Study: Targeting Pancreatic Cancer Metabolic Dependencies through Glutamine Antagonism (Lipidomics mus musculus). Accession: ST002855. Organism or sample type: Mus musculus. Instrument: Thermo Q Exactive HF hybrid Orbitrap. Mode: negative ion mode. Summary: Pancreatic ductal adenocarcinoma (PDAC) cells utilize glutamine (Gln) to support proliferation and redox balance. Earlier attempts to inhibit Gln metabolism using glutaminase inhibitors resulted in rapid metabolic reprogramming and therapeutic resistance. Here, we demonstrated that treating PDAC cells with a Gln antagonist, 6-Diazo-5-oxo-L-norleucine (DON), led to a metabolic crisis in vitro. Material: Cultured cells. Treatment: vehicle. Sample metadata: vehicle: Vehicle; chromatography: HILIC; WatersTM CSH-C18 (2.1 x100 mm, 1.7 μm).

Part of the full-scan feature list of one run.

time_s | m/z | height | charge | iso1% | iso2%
211 | 480.3695 | 9.3e3 | - | - | -
211 | 361.9698 | 7.0e3 | - | - | -
211 | 482.9864 | 6.8e3 | - | - | -
211 | 623.2969 | 6.6e3 | - | - | -
212 | 553.8754 | 4.7e4 | - | - | -
212 | 439.3069 | 3.4e4 | 1 | 22 | -
212 | 425.2915 | 1.2e4 | - | - | -
213 | 397.1845 | 4.4e4 | 1 | 27 | -
213 | 443.9731 | 7.3e3 | - | - | -
217 | 397.2753 | 3.8e4 | 1 | 32 | -
217 | 568.3631 | 3.5e4 | 1 | 39 | -
217 | 367.2283 | 3.4e4 | 1 | 24 | -
217 | 650.3668 | 1.4e4 | 1 | 32 | -
217 | 664.3825 | 8.1e3 | - | - | -
217 | 732.3705 | 7.3e3 | 1 | 38 | -
219 | 379.2647 | 3.4e4 | 1 | 29 | -
219 | 508.3413 | 1.2e4 | 1 | 32 | -
220 | 472.2353 | 5.3e4 | 1 | 33 | 8
220 | 443.2963 | 3.8e4 | 1 | 40 | -
221 | 501.3150 | 1.6e4 | 1 | 30 | -
223 | 608.3949 | 8.4e3 | 1 | 47 | -
224 | 557.1093 | 3.5e4 | 1 | 32 | 9
224 | 485.0695 | 1.5e4 | - | - | -
225 | 480.3103 | 6.2e4 | 1 | 23 | -
225 | 433.3177 | 5.5e4 | 1 | 27 | -
225 | 409.2732 | 3.6e4 | 1 | 23 | 34
225 | 419.3022 | 2.3e4 | 1 | 33 | -
225 | 463.2898 | 2.0e4 | 1 | 29 | -
225 | 562.3138 | 7.6e3 | - | - | -
227 | 425.2916 | 2.3e4 | 1 | 27 | -
227 | 415.2627 | 2.2e4 | 1 | 19 | 35
227 | 385.2367 | 6.6e3 | - | - | -
231 | 405.2240 | 2.5e4 | 1 | 22 | -
231 | 419.2398 | 2.0e4 | 1 | 19 | -
231 | 487.2272 | 1.9e4 | - | - | -
231 | 587.5089 | 1.4e4 | 1 | 48 | -
231 | 473.2115 | 1.0e4 | 1 | 17 | -
231 | 501.2431 | 9.1e3 | 1 | 28 | -
231 | 440.2845 | 9.0e3 | - | - | -
231 | 555.2150 | 8.5e3 | 1 | 25 | -
231 | 569.2308 | 8.5e3 | 1 | 25 | -
231 | 465.3229 | 7.5e3 | - | - | -
231 | 395.1951 | 6.5e3 | - | - | -
233 | 539.8602 | 7.5e3 | - | - | -
237 | 566.3839 | 9.7e3 | 1 | 29 | -
239 | 391.2631 | 3.1e4 | 1 | 25 | 33
239 | 401.2915 | 3.1e4 | 1 | 30 | -
239 | 389.2917 | 8.2e3 | - | - | -
240 | 361.2367 | 2.2e4 | 1 | 21 | -
240 | 364.2113 | 1.0e4 | - | - | -
240 | 429.2241 | 7.2e3 | - | - | -
241 | 393.2801 | 1.9e4 | 1 | 26 | -
245 | 711.2907 | 1.0e4 | - | - | -
246 | 568.3992 | 2.6e4 | 1 | 26 | -
246 | 350.9360 | 9.8e3 | - | - | -
246 | 416.9541 | 7.0e3 | - | - | -
248 | 615.2957 | 4.9e4 | 1 | 26 | -
248 | 629.3115 | 4.1e4 | 1 | 38 | -
248 | 585.2540 | 3.0e4 | 1 | 24 | -
248 | 697.2992 | 2.5e4 | 1 | 34 | -
248 | 632.2862 | 1.8e4 | - | - | -
248 | 797.5807 | 1.4e4 | 1 | 59 | -
248 | 608.2418 | 1.4e4 | - | - | -
248 | 605.2673 | 1.4e4 | 1 | 49 | 47
248 | 779.3026 | 1.4e4 | - | - | -
248 | 683.2837 | 1.4e4 | - | - | -
248 | 711.3148 | 1.3e4 | 1 | 42 | -
248 | 563.2719 | 9.1e3 | - | - | -
248 | 650.3562 | 8.6e3 | 1 | 54 | -
248 | 563.3026 | 8.5e3 | - | - | -
248 | 765.2867 | 8.1e3 | - | - | -
248 | 639.2707 | 6.9e3 | - | - | -
248 | 673.2542 | 6.8e3 | - | - | -
248 | 689.2399 | 6.7e3 | - | - | -
248 | 635.2607 | 6.6e3 | - | - | -
249 | 464.3152 | 4.0e4 | - | - | -
249 | 441.3228 | 1.5e4 | 1 | 30 | -
250 | 553.8757 | 2.3e4 | - | - | -
250 | 641.0918 | 1.1e4 | - | - | -
250 | 539.8599 | 1.0e4 | - | - | -
250 | 683.1025 | 7.8e3 | 1 | 39 | -
256 | 490.1886 | 7.5e3 | - | - | -
257 | 466.3309 | 3.4e4 | 1 | 25 | -
257 | 553.8761 | 1.5e4 | - | - | -
260 | 417.3229 | 9.8e3 | 1 | 28 | -
261 | 435.3333 | 2.1e4 | 1 | 31 | -
261 | 839.1255 | 1.4e4 | 1 | 44 | -
261 | 389.3280 | 1.4e4 | 1 | 21 | -
261 | 425.3050 | 1.1e4 | 1 | 26 | -
261 | 432.9393 | 6.8e3 | - | - | -
265 | 943.3772 | 4.1e4 | 1 | 56 | 20
265 | 919.3327 | 8.4e3 | 1 | 40 | -
265 | 929.3617 | 8.3e3 | 1 | 66 | -
266 | 946.3518 | 2.4e4 | 1 | 67 | 20
267 | 451.3204 | 7.4e3 | - | - | -
269 | 475.3647 | 6.3e4 | 1 | 29 | -
269 | 461.3493 | 1.2e4 | 1 | 26 | -
269 | 506.4221 | 1.0e4 | 1 | 45 | -
270 | 553.8759 | 1.3e4 | - | - | -
271 | 459.2910 | 9.2e3 | 1 | 44 | -
275 | 395.2959 | 4.3e4 | 1 | 30 | 5
277 | 431.2726 | 6.6e3 | - | - | -
278 | 389.3026 | 1.2e4 | - | - | -
282 | 797.1144 | 3.2e4 | 1 | 42 | 19
282 | 825.1095 | 2.0e4 | 1 | 51 | 24
282 | 419.2961 | 1.3e4 | - | - | -
282 | 479.3172 | 1.2e4 | 1 | 41 | -
282 | 842.0993 | 8.5e3 | 1 | 30 | -
282 | 465.3012 | 7.5e3 | - | - | -
283 | 405.2239 | 4.9e4 | 1 | 20 | -
283 | 419.2397 | 4.5e4 | 1 | 19 | -
283 | 487.2272 | 3.2e4 | 1 | 24 | -
283 | 587.5088 | 3.0e4 | 1 | 36 | -
283 | 533.4558 | 2.4e4 | - | - | -
283 | 473.2112 | 1.9e4 | - | - | -
283 | 440.2842 | 1.9e4 | 1 | 16 | -
283 | 569.2306 | 1.6e4 | 1 | 30 | -
283 | 615.4593 | 1.5e4 | - | - | -
283 | 422.2142 | 1.4e4 | 1 | 22 | -
283 | 413.2227 | 1.4e4 | 1 | 22 | -
283 | 555.2146 | 1.3e4 | 1 | 21 | -
283 | 391.2084 | 1.2e4 | - | - | -
283 | 395.1950 | 1.2e4 | 1 | 22 | 52
283 | 477.1983 | 1.0e4 | - | - | -
283 | 375.1831 | 9.9e3 | - | - | -
283 | 504.2175 | 9.4e3 | - | - | -
283 | 637.2185 | 9.1e3 | - | - | -
283 | 463.1826 | 8.4e3 | - | - | -
283 | 545.1860 | 7.5e3 | - | - | -
283 | 481.2103 | 7.4e3 | - | - | -
283 | 697.4630 | 7.4e3 | 1 | 57 | -
283 | 391.2653 | 7.1e3 | 1 | 32 | -
283 | 479.1680 | 7.1e3 | - | - | -
283 | 429.1987 | 7.0e3 | - | - | -
283 | 351.2213 | 6.6e3 | - | - | -
285 | 495.2260 | 7.5e3 | - | - | -
286 | 387.0268 | 4.2e4 | - | - | -
286 | 501.2430 | 2.6e4 | 1 | 23 | -
286 | 455.0143 | 2.1e4 | - | - | -
286 | 364.9515 | 1.7e4 | - | - | -
286 | 583.2465 | 1.4e4 | 1 | 23 | -
286 | 463.0131 | 1.3e4 | - | - | -
286 | 381.0098 | 1.3e4 | - | - | -
286 | 362.9823 | 1.2e4 | - | - | -
286 | 537.0176 | 1.1e4 | - | - | -
286 | 390.0014 | 1.0e4 | - | - | -
286 | 446.9551 | 9.4e3 | - | - | -
286 | 472.0043 | 8.4e3 | - | - | -
286 | 365.9563 | 7.1e3 | - | - | -
286 | 367.9261 | 7.0e3 | - | - | -
286 | 665.2500 | 6.9e3 | - | - | -
286 | 577.2294 | 6.6e3 | - | - | -
287 | 385.2366 | 1.0e4 | 1 | 28 | -
288 | 369.2412 | 9.4e3 | - | - | -
291 | 461.3492 | 6.5e4 | 1 | 30 | 4
291 | 437.3045 | 4.9e4 | 1 | 30 | 35
291 | 447.3333 | 3.5e4 | 1 | 28 | -
291 | 464.3231 | 1.1e4 | 1 | 39 | -
291 | 539.8602 | 9.1e3 | - | - | -
291 | 483.3277 | 6.4e3 | 1 | 43 | -
294 | 363.2522 | 6.6e4 | 1 | 22 | -
294 | 366.2265 | 3.3e4 | 1 | 25 | -
294 | 431.2395 | 2.0e4 | 1 | 23 | -
294 | 445.2553 | 1.5e4 | 1 | 26 | -
294 | 513.2427 | 1.3e4 | 1 | 22 | -
294 | 613.5244 | 9.5e3 | 1 | 46 | -
294 | 466.2999 | 8.0e3 | - | - | -
294 | 499.2273 | 8.0e3 | - | - | -
294 | 527.2585 | 7.0e3 | - | - | -
296 | 401.3277 | 2.2e4 | 1 | 30 | -
298 | 486.3555 | 2.2e4 | 1 | 35 | -
298 | 459.3366 | 1.4e4 | 1 | 39 | 40
298 | 469.3651 | 1.3e4 | - | - | -
299 | 483.3810 | 2.3e4 | 1 | 35 | -
299 | 463.3647 | 6.8e3 | - | - | -
309 | 539.8603 | 7.1e3 | - | - | -
309 | 596.8948 | 6.9e3 | - | - | -
312 | 417.3228 | 1.9e4 | 1 | 21 | -
312 | 485.0695 | 8.9e3 | - | - | -
313 | 435.3272 | 9.6e3 | - | - | -
317 | 706.4684 | 6.7e3 | 1 | 31 | -
321 | 553.8759 | 2.8e4 | 1 | 17 | -
321 | 539.8603 | 8.6e3 | - | - | -
321 | 553.9122 | 6.9e3 | - | - | -
323 | 865.5048 | 4.4e4 | 1 | 55 | 16
327 | 431.1933 | 6.8e3 | - | - | -
328 | 492.3468 | 2.3e4 | 1 | 32 | -
331 | 407.2960 | 1.5e4 | 1 | 32 | -
332 | 351.2521 | 3.7e4 | 1 | 19 | -
332 | 368.2422 | 3.2e4 | 1 | 12 | -
332 | 433.2553 | 2.0e4 | 1 | 25 | -
332 | 727.2682 | 1.8e4 | 1 | 32 | -
332 | 447.2710 | 1.7e4 | 1 | 28 | -
332 | 515.2585 | 1.2e4 | 1 | 34 | -
332 | 615.5401 | 9.2e3 | 1 | 25 | -
332 | 529.2742 | 6.9e3 | - | - | -
332 | 730.2426 | 6.8e3 | - | - | -
332 | 468.3156 | 6.5e3 | - | - | -
335 | 873.4919 | 6.7e3 | - | - | -
340 | 423.3276 | 3.4e4 | 1 | 33 | -
341 | 841.5045 | 2.4e4 | 1 | 50 | 14
343 | 553.8759 | 2.5e4 | - | - | -
343 | 539.8603 | 8.0e3 | - | - | -
344 | 463.3648 | 1.1e4 | 1 | 18 | -
344 | 453.3359 | 8.3e3 | - | - | -
349 | 717.4730 | 3.6e4 | 1 | 45 | 12
349 | 867.5203 | 1.1e4 | 1 | 52 | -
352 | 927.5396 | 7.9e3 | 1 | 55 | -
356 | 767.4889 | 2.3e4 | 1 | 36 | -
356 | 746.1702 | 1.1e4 | 1 | 69 | 32
357 | 507.2726 | 1.8e4 | 1 | 22 | -
357 | 459.3276 | 8.2e3 | - | - | -
358 | 817.5049 | 2.6e4 | 1 | 48 | 17
362 | 793.5047 | 9.6e3 | 1 | 64 | -
370 | 459.3277 | 1.8e4 | 1 | 26 | -
374 | 743.4889 | 2.7e4 | 1 | 45 | 12
378 | 679.2653 | 6.6e3 | - | - | -
379 | 433.2552 | 5.5e4 | 1 | 25 | -
379 | 447.2710 | 4.4e4 | 1 | 32 | -
379 | 515.2583 | 2.9e4 | 1 | 24 | -
379 | 615.5401 | 2.8e4 | 1 | 36 | -
379 | 589.5188 | 2.5e4 | 1 | 41 | -
379 | 468.3155 | 2.5e4 | 1 | 23 | -
379 | 501.2430 | 1.8e4 | 1 | 30 | -
379 | 529.2741 | 1.6e4 | 1 | 32 | -
379 | 423.2266 | 1.6e4 | 1 | 23 | 37
379 | 450.2456 | 1.5e4 | 1 | 16 | -
379 | 441.2540 | 1.5e4 | 1 | 29 | -
379 | 597.2620 | 1.5e4 | 1 | 30 | -
379 | 671.5223 | 1.4e4 | 1 | 28 | -
379 | 583.2463 | 1.4e4 | 1 | 33 | -
379 | 403.2140 | 1.4e4 | 1 | 15 | -
379 | 379.2527 | 1.2e4 | - | - | -
379 | 505.2299 | 9.8e3 | 1 | 23 | 21
379 | 567.5367 | 9.4e3 | - | - | -
379 | 507.1991 | 9.1e3 | 1 | 51 | -
379 | 523.2571 | 8.8e3 | - | - | -
379 | 509.2413 | 7.7e3 | 1 | 26 | -
379 | 532.2486 | 7.6e3 | - | - | -
379 | 491.2140 | 7.5e3 | - | - | -
379 | 457.2303 | 7.4e3 | - | - | -
379 | 665.2499 | 7.1e3 | 1 | 34 | -
379 | 425.1962 | 7.0e3 | - | - | -
379 | 561.4873 | 6.6e3 | 1 | 35 | -
379 | 805.5044 | 6.5e3 | 1 | 55 | -
381 | 553.8757 | 1.6e4 | - | - | -
381 | 539.8602 | 8.3e3 | - | - | -
383 | 779.4735 | 2.2e4 | 1 | 43 | 13
383 | 403.3435 | 9.5e3 | 1 | 25 | -
386 | 829.4893 | 6.6e3 | 1 | 75 | -
387 | 793.5041 | 9.6e3 | - | - | -
390 | 665.4415 | 8.1e3 | - | - | -
391 | 553.8758 | 3.4e4 | 1 | 15 | -
391 | 539.8602 | 1.3e4 | - | - | -
391 | 422.9325 | 1.1e4 | - | - | -
391 | 598.8946 | 8.0e3 | - | - | -
391 | 655.9446 | 7.6e3 | - | - | -
391 | 469.8546 | 7.5e3 | - | - | -
391 | 551.8805 | 7.0e3 | - | - | -
394 | 407.2960 | 1.0e4 | 1 | 27 | -
394 | 887.4926 | 8.2e3 | 1 | 45 | -
395 | 514.3868 | 2.0e4 | 1 | 35 | -
395 | 511.4122 | 1.7e4 | 1 | 32 | -
395 | 596.8944 | 1.0e4 | - | - | -
395 | 487.3678 | 9.9e3 | - | - | -
395 | 497.3969 | 9.0e3 | - | - | -
395 | 731.4891 | 7.6e3 | - | - | -
398 | 708.4838 | 2.4e4 | 1 | 34 | -
399 | 855.5050 | 3.5e4 | 1 | 50 | 14
400 | 730.4683 | 6.9e3 | 1 | 40 | -
403 | 691.4571 | 2.0e4 | 1 | 34 | 11
404 | 731.5364 | 1.9e4 | 1 | 37 | -
411 | 407.2961 | 2.8e4 | 1 | 32 | -
413 | 743.4888 | 7.5e3 | 1 | 50 | -
415 | 793.5047 | 2.0e4 | 1 | 45 | 17
416 | 769.5046 | 1.4e4 | 1 | 60 | -
416 | 720.4839 | 1.3e4 | 1 | 47 | -
417 | 717.4730 | 2.9e4 | 1 | 50 | 17
417 | 802.4870 | 6.4e3 | 1 | 34 | -
423 | 855.5051 | 6.1e4 | 1 | 45 | 15
424 | 553.8760 | 2.9e4 | - | - | -
424 | 357.3168 | 2.0e4 | 1 | 24 | -
424 | 539.8600 | 1.2e4 | - | - | -
424 | 767.4889 | 7.2e3 | - | - | -
424 | 469.8543 | 6.4e3 | - | - | -
430 | 901.5235 | 1.9e4 | 1 | 54 | 13
430 | 591.4042 | 1.2e4 | 1 | 42 | -
432 | 719.4885 | 4.2e4 | 1 | 40 | -
432 | 746.4996 | 1.7e4 | - | - | -
432 | 828.5027 | 7.8e3 | 1 | 59 | -
432 | 842.5182 | 7.2e3 | 1 | 56 | -
434 | 564.3451 | 4.2e4 | 1 | 34 | 8
434 | 845.5096 | 1.2e4 | 1 | 65 | -
434 | 963.5239 | 1.0e4 | 1 | 53 | -
437 | 831.5050 | 1.9e4 | 1 | 53 | 15
441 | 769.5042 | 7.2e3 | - | - | -
442 | 553.8758 | 2.6e4 | - | - | -
444 | 539.8603 | 6.9e3 | - | - | -
445 | 819.5046 | 1.2e4 | 1 | 39 | -
446 | 617.4201 | 2.4e4 | 1 | 43 | 9
447 | 719.4890 | 1.0e4 | - | - | -
449 | 827.5079 | 2.2e4 | 1 | 52 | -
449 | 830.4821 | 6.9e3 | 1 | 37 | -
449 | 909.5114 | 6.8e3 | 1 | 52 | -
449 | 813.4921 | 6.5e3 | - | - | -
454 | 869.5208 | 9.3e3 | 1 | 61 | -
455 | 831.5051 | 3.1e4 | 1 | 46 | 12
455 | 553.8758 | 2.4e4 | - | - | -
455 | 734.4996 | 2.4e4 | 1 | 40 | 11
457 | 1151.7083 | 1.6e4 | 1 | 61 | 23
458 | 795.5201 | 4.7e4 | 1 | 56 | 16
459 | 820.1890 | 1.4e4 | 1 | 64 | 53
461 | 357.3166 | 7.1e3 | - | - | -
462 | 553.8760 | 4.7e4 | - | - | -
462 | 643.4358 | 2.6e4 | 1 | 43 | 8
462 | 551.8808 | 1.0e4 | - | - | -
462 | 469.8545 | 1.0e4 | - | - | -
462 | 658.4467 | 6.5e3 | - | - | -
466 | 821.5360 | 2.6e4 | 1 | 53 | 13
468 | 857.5205 | 5.6e4 | 1 | 45 | 12
471 | 913.5083 | 7.2e3 | - | - | -
475 | 927.3825 | 9.0e3 | 1 | 51 | -
476 | 535.3041 | 1.4e4 | 1 | 42 | -
476 | 748.5151 | 1.1e4 | 1 | 41 | -
476 | 521.2884 | 7.1e3 | - | - | -
478 | 422.9326 | 1.6e4 | - | - | -
478 | 836.5467 | 1.2e4 | 1 | 55 | -
479 | 553.8758 | 1.9e4 | 1 | 21 | -
479 | 539.8600 | 7.1e3 | - | - | -
480 | 797.5361 | 7.7e3 | 1 | 53 | -
481 | 786.5310 | 1.9e4 | 1 | 52 | 16
481 | 806.4999 | 1.8e4 | - | - | -
483 | 869.5206 | 1.0e4 | 1 | 48 | -
484 | 841.5258 | 2.0e4 | 1 | 48 | -
484 | 939.5246 | 1.3e4 | 1 | 50 | 12
492 | 854.4972 | 6.9e3 | 1 | 50 | -
493 | 832.5155 | 3.8e4 | - | - | -
493 | 889.5082 | 1.6e4 | 1 | 50 | -
493 | 774.5307 | 1.1e4 | - | - | -
493 | 598.4701 | 8.9e3 | 1 | 31 | -
493 | 601.4445 | 7.4e3 | - | - | -
495 | 867.5412 | 5.1e4 | 1 | 52 | 17
500 | 831.5049 | 8.9e3 | - | - | -
501 | 761.5184 | 7.3e3 | - | - | -
502 | 939.5239 | 3.5e4 | 1 | 56 | 17
502 | 915.4810 | 9.6e3 | 1 | 50 | 32
504 | 1021.5269 | 1.2e4 | 1 | 50 | -
504 | 942.4984 | 9.9e3 | 1 | 48 | -
504 | 1007.5115 | 7.1e3 | 1 | 52 | -
506 | 732.4837 | 5.7e4 | 1 | 49 | 19
506 | 915.5237 | 5.4e4 | 1 | 50 | 16
506 | 918.4989 | 1.2e4 | 1 | 57 | 23
506 | 901.5079 | 1.1e4 | 1 | 53 | -
506 | 754.4657 | 9.1e3 | 1 | 42 | -
506 | 953.4696 | 7.6e3 | 1 | 74 | -
506 | 1065.5139 | 7.3e3 | 1 | 63 | -
506 | 1079.5294 | 6.8e3 | 1 | 50 | -
508 | 693.4726 | 2.6e4 | 1 | 35 | 10
508 | 997.5270 | 1.7e4 | 1 | 59 | 24
508 | 891.4794 | 1.4e4 | 1 | 67 | 44
508 | 983.5113 | 1.1e4 | 1 | 58 | -
510 | 759.5200 | 1.9e4 | - | - | -
510 | 469.8543 | 7.4e3 | - | - | -
512 | 553.8756 | 2.9e4 | 1 | 19 | -
512 | 797.5356 | 1.2e4 | 1 | 61 | -
512 | 551.8804 | 6.7e3 | - | - | -
513 | 409.3117 | 9.6e3 | - | - | -
514 | 539.8600 | 1.3e4 | - | - | -
514 | 598.8947 | 1.2e4 | - | - | -
514 | 549.8814 | 9.3e3 | - | - | -
514 | 451.8439 | 8.5e3 | - | - | -
514 | 553.9124 | 7.6e3 | - | - | -
514 | 609.9025 | 7.1e3 | - | - | -
515 | 719.5360 | 5.4e4 | 1 | 42 | 12
515 | 782.4997 | 3.2e4 | 1 | 45 | 11
515 | 801.5391 | 2.8e4 | 1 | 47 | -
515 | 815.5551 | 2.5e4 | 1 | 52 | -
515 | 736.5266 | 1.6e4 | 1 | 46 | -
515 | 709.5071 | 1.4e4 | 1 | 40 | 32
515 | 836.5472 | 1.3e4 | 1 | 68 | -
515 | 659.5145 | 1.0e4 | 1 | 36 | -
515 | 869.5265 | 8.3e3 | - | - | -
515 | 897.5582 | 8.1e3 | 1 | 43 | -
515 | 791.5105 | 7.2e3 | 1 | 36 | -
515 | 818.5296 | 6.6e3 | - | - | -
517 | 1047.5427 | 2.3e4 | 1 | 66 | 21
517 | 812.5465 | 2.3e4 | 1 | 47 | -
517 | 422.9323 | 2.0e4 | - | - | -
517 | 968.5141 | 1.9e4 | 1 | 60 | 20
517 | 941.4947 | 1.9e4 | 1 | 59 | 39
517 | 951.5245 | 1.7e4 | 1 | 49 | 15
517 | 1033.5277 | 1.5e4 | 1 | 55 | 20
517 | 1115.5297 | 1.1e4 | 1 | 49 | -
517 | 782.8570 | 1.0e4 | - | - | -
517 | 1129.5454 | 9.4e3 | 1 | 60 | -
517 | 1003.4856 | 8.8e3 | 1 | 77 | -
517 | 1026.4721 | 8.4e3 | - | - | -
517 | 1023.4985 | 7.1e3 | 1 | 69 | -
517 | 1050.5179 | 6.9e3 | 1 | 50 | -
518 | 786.5307 | 2.9e4 | 1 | 46 | 15
